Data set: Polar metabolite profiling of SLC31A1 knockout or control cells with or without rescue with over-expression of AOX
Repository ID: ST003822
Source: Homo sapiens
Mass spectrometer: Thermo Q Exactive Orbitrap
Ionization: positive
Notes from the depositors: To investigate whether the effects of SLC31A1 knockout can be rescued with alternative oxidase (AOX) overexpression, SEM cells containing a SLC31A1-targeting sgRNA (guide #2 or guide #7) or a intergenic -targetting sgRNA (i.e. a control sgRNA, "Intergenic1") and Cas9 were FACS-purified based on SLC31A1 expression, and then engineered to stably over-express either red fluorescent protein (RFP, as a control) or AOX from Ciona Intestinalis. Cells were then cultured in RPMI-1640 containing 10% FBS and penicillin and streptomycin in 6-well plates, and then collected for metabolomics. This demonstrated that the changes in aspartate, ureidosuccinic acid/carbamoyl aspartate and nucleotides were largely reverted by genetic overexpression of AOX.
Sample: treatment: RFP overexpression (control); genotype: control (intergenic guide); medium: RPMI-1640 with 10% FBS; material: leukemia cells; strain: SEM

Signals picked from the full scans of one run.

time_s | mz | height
1073 | 603.819 | 5.1e5
1073 | 678.764 | 4.8e5
1073 | 740.780 | 4.8e5
1073 | 554.811 | 4.1e5
1075 | 318.899 | 1.7e7
1075 | 402.881 | 1.2e7
1075 | 654.826 | 5.7e6
1075 | 614.806 | 4.5e6
1075 | 968.770 | 2.1e6
1075 | 811.798 | 1.4e6
1075 | 895.780 | 1.2e6
1075 | 758.813 | 1.1e6
1075 | 917.763 | 8.9e5
1075 | 718.797 | 8.1e5
1075 | 950.732 | 7.9e5
1075 | 842.794 | 7.3e5
1075 | 687.795 | 6.9e5
1075 | 674.831 | 6.3e5
1075 | 866.753 | 6.1e5
1075 | 667.790 | 4.5e5
1075 | 572.803 | 4.3e5
1075 | 601.846 | 4.0e5
1076 | 446.845 | 2.7e7
1076 | 380.899 | 5.2e6
1076 | 548.866 | 4.8e6
1076 | 716.824 | 4.7e6
1076 | 698.787 | 4.3e6
1076 | 738.808 | 3.8e6
1076 | 822.789 | 3.3e6
1076 | 800.806 | 3.2e6
1076 | 212.936 | 3.0e6
1076 | 420.866 | 2.5e6
1076 | 694.841 | 2.1e6
1076 | 354.894 | 1.9e6
1076 | 358.892 | 1.8e6
1076 | 760.785 | 1.7e6
1076 | 274.935 | 1.5e6
1076 | 742.753 | 1.2e6
1076 | 128.915 | 1.0e6
1076 | 685.823 | 9.8e5
1076 | 707.806 | 8.6e5
1076 | 623.825 | 6.9e5
1076 | 625.784 | 6.3e5
1076 | 633.846 | 5.3e5
1076 | 771.776 | 5.3e5
1076 | 398.883 | 5.2e5
1076 | 854.287 | 4.5e5
1076 | 946.785 | 4.3e5
1076 | 422.884 | 4.2e5
1078 | 486.838 | 1.4e7
1078 | 552.811 | 1.2e7
1078 | 296.917 | 9.9e6
1078 | 128.958 | 3.2e6
1078 | 130.958 | 2.5e6
1078 | 341.884 | 2.4e6
1078 | 358.917 | 1.3e6
1078 | 665.818 | 1.0e6
1078 | 864.777 | 9.9e5
1078 | 954.678 | 8.4e5
1078 | 605.790 | 8.1e5
1078 | 442.899 | 7.3e5
1078 | 105.042 | 7.1e5
1078 | 612.833 | 6.5e5
1078 | 82.026 | 5.5e5
1078 | 656.799 | 5.1e5
1078 | 848.711 | 5.1e5
1078 | 910.717 | 4.5e5
1078 | 561.825 | 4.5e5
1078 | 907.272 | 4.0e5
1078 | 677.807 | 3.8e5
1079 | 720.770 | 2.2e6
1079 | 698.760 | 1.2e6
1079 | 769.804 | 1.2e6
1079 | 696.814 | 1.0e6
1079 | 234.908 | 9.6e5
1079 | 833.781 | 9.3e5
1079 | 382.877 | 8.5e5
1079 | 274.898 | 8.4e5
1079 | 932.700 | 7.2e5
1079 | 813.770 | 5.6e5
1079 | 169.949 | 5.2e5
1079 | 340.864 | 4.1e5
1081 | 208.938 | 8.2e6
1081 | 128.949 | 3.0e6
1081 | 128.993 | 1.1e6
1081 | 316.919 | 6.7e5
1081 | 356.912 | 4.5e5
1081 | 250.949 | 3.7e5
1082 | 128.939 | 5.4e5
1082 | 128.970 | 4.6e5
1084 | 781.297 | 3.8e5
1085 | 106.972 | 4.7e5
1092 | 146.165 | 1.0e6
1095 | 502.812 | 8.9e5
1095 | 648.818 | 4.3e5
1095 | 608.802 | 3.8e5
1095 | 630.780 | 3.8e5
1097 | 290.884 | 8.4e6
1097 | 356.855 | 4.3e6
1097 | 396.847 | 2.8e6
